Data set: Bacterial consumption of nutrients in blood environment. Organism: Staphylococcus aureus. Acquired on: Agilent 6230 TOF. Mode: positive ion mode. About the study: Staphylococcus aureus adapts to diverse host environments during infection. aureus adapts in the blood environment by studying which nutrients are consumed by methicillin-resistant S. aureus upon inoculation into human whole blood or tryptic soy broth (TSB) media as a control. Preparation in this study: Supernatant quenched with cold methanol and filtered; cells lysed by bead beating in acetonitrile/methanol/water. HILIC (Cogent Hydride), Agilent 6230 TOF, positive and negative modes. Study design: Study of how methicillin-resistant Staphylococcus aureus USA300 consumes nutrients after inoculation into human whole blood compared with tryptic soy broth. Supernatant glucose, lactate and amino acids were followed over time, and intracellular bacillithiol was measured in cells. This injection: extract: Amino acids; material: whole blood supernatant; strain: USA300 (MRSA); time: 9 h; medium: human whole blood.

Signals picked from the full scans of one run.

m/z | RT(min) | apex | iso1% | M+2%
588.459 | 1.59 | 5.4e4 | - | -
201.093 | 1.59 | 4.2e4 | - | -
98.984 | 1.61 | 6.6e5 | - | -
75.044 | 1.61 | 3.1e5 | - | -
75.077 | 1.61 | 1.2e5 | - | -
415.046 | 1.61 | 1.1e5 | 19 | 65
140.011 | 1.61 | 6.6e4 | - | -
217.093 | 1.61 | 5.4e4 | - | -
496.306 | 1.61 | 4.3e4 | 32 | -
157.027 | 1.62 | 9.0e5 | 4 | -
114.091 | 1.62 | 8.4e5 | 8 | -
172.134 | 1.62 | 2.1e5 | - | -
215.071 | 1.62 | 1.4e5 | 8 | -
155.119 | 1.62 | 1.3e5 | - | -
198.055 | 1.62 | 1.2e5 | - | -
74.060 | 1.62 | 7.7e4 | - | -
83.061 | 1.62 | 7.7e4 | - | -
116.070 | 1.62 | 6.3e4 | - | -
132.100 | 1.62 | 5.7e4 | - | -
159.073 | 1.62 | 5.2e4 | - | -
197.131 | 1.64 | 2.0e5 | 16 | -
383.150 | 1.64 | 1.8e5 | 28 | 5
104.071 | 1.64 | 1.4e5 | - | -
115.121 | 1.64 | 8.8e4 | - | -
255.173 | 1.64 | 4.6e4 | 26 | -
74.096 | 1.66 | 1.3e6 | - | -
101.073 | 1.66 | 8.9e5 | - | -
195.091 | 1.66 | 2.0e5 | 11 | -
75.096 | 1.66 | 9.6e4 | - | -
132.134 | 1.66 | 4.0e4 | - | -
228.135 | 1.67 | 5.4e4 | - | -
60.046 | 1.69 | 5.6e6 | - | -
118.089 | 1.69 | 2.5e6 | - | -
189.089 | 1.69 | 8.8e4 | - | -
353.125 | 1.71 | 1.3e5 | 20 | 23
466.114 | 1.71 | 5.1e4 | - | -
410.052 | 1.71 | 4.3e4 | - | -
455.217 | 1.72 | 2.5e5 | 26 | 6
409.187 | 1.72 | 1.5e5 | 26 | 21
169.037 | 1.72 | 1.2e5 | - | -
